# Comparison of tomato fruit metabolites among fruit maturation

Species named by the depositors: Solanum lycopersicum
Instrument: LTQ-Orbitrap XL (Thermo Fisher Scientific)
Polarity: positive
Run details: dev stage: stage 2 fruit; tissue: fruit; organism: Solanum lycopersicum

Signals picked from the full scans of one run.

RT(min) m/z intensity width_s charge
1.97 213.149 3.9e4 37 -
1.97 348.129 3.6e4 13 -
1.97 635.158 3.2e4 13 -
2.00 199.096 1.5e5 15 1
2.00 217.107 1.3e5 15 -
2.00 473.105 7.3e4 13 -
2.00 199.192 6.4e4 17 -
2.00 327.061 5.8e4 8 -
2.00 578.120 4.1e4 29 -
2.00 273.073 3.7e4 10 -
2.02 578.253 4.1e4 12 -
2.05 184.060 1.6e5 15 -
2.05 135.065 4.4e4 12 -
2.05 201.112 3.4e4 33 -
2.08 297.118 7.5e4 20 -
2.08 212.092 5.5e4 56 -
2.11 314.144 1.3e5 20 -
2.17 265.023 6.6e4 48 -
2.17 327.082 5.9e4 26 -
2.17 199.184 4.2e4 19 -
2.17 436.342 3.3e4 35 -
2.19 161.044 9.1e4 19 -
2.19 245.006 7.3e4 22 -
2.19 171.102 6.8e4 51 -
2.19 151.075 4.3e4 19 -
2.22 189.039 1.2e5 19 -
2.22 280.995 6.5e4 55 -
2.22 290.196 3.9e4 50 -
2.22 106.992 3.6e4 26 -
2.22 578.265 3.2e4 16 -
2.24 224.076 1.9e5 17 -
2.24 251.034 7.2e4 51 -
2.27 143.034 1.1e5 25 -
2.27 246.170 3.2e4 31 -
2.29 538.127 1.6e5 16 1
2.29 130.526 8.1e4 47 -
2.29 199.180 6.0e4 18 -
2.32 327.067 6.1e4 15 -
2.32 578.156 3.7e4 11 -
2.32 137.096 3.6e4 55 -
2.32 139.112 3.2e4 64 -
2.34 171.102 6.3e4 11 -
2.34 232.154 4.4e4 47 -
2.34 167.013 3.2e4 34 -
2.36 163.060 2.5e5 194 -
2.36 540.143 5.0e4 15 -
2.36 578.102 3.8e4 10 -
2.40 810.917 7.2e4 13 -
2.40 286.092 5.5e4 13 -
2.42 190.107 8.9e4 29 -
2.44 103.054 2.0e5 5 -
2.44 266.011 4.8e4 22 -
2.44 577.983 4.1e4 6 -
2.46 166.098 1.6e5 16 -
2.46 120.088 7.0e4 5 -
2.46 578.298 5.7e4 6 -
2.46 578.094 4.9e4 19 -
2.46 346.956 3.7e4 31 -
2.48 120.083 2.3e5 17 -
2.48 166.094 1.7e5 19 -
2.48 167.093 8.3e4 8 -
2.48 578.072 6.4e4 5 -
2.48 346.150 6.0e4 17 -
2.48 578.114 4.8e4 9 -
2.48 120.067 4.7e4 12 -
2.48 578.017 4.3e4 17 -
2.48 578.203 4.3e4 22 -
2.48 120.095 4.1e4 12 -
2.51 327.068 1.1e5 17 -
2.51 508.203 7.9e4 16 -
2.51 578.061 4.9e4 11 -
2.51 578.035 4.5e4 13 3
2.51 578.242 4.5e4 18 -
2.51 166.335 4.3e4 6 -
2.51 167.095 3.9e4 7 -
2.53 327.073 8.3e4 22 -
2.53 578.270 6.9e4 10 -
2.53 578.084 6.4e4 9 -
2.53 578.212 5.1e4 10 -
2.53 355.186 4.8e4 9 -
2.53 520.202 3.3e4 12 -
2.55 148.076 1.6e5 17 -
2.55 199.189 1.1e5 20 -
2.55 107.049 6.3e4 16 -
2.55 190.043 6.0e4 33 -
2.55 190.078 6.0e4 30 -
2.55 550.163 5.5e4 12 -
2.55 578.254 5.4e4 9 -
2.55 385.084 4.3e4 16 -
2.55 534.191 3.7e4 13 -
2.55 549.175 3.3e4 17 -
2.55 190.092 3.2e4 32 -
2.55 204.042 3.1e4 9 -
2.57 327.079 8.8e4 17 -
2.57 185.165 6.3e4 9 -
2.57 250.039 5.9e4 13 -
2.57 190.046 5.9e4 21 -
2.57 578.331 5.9e4 18 -
2.57 578.228 5.4e4 16 3
2.57 570.218 5.2e4 14 -
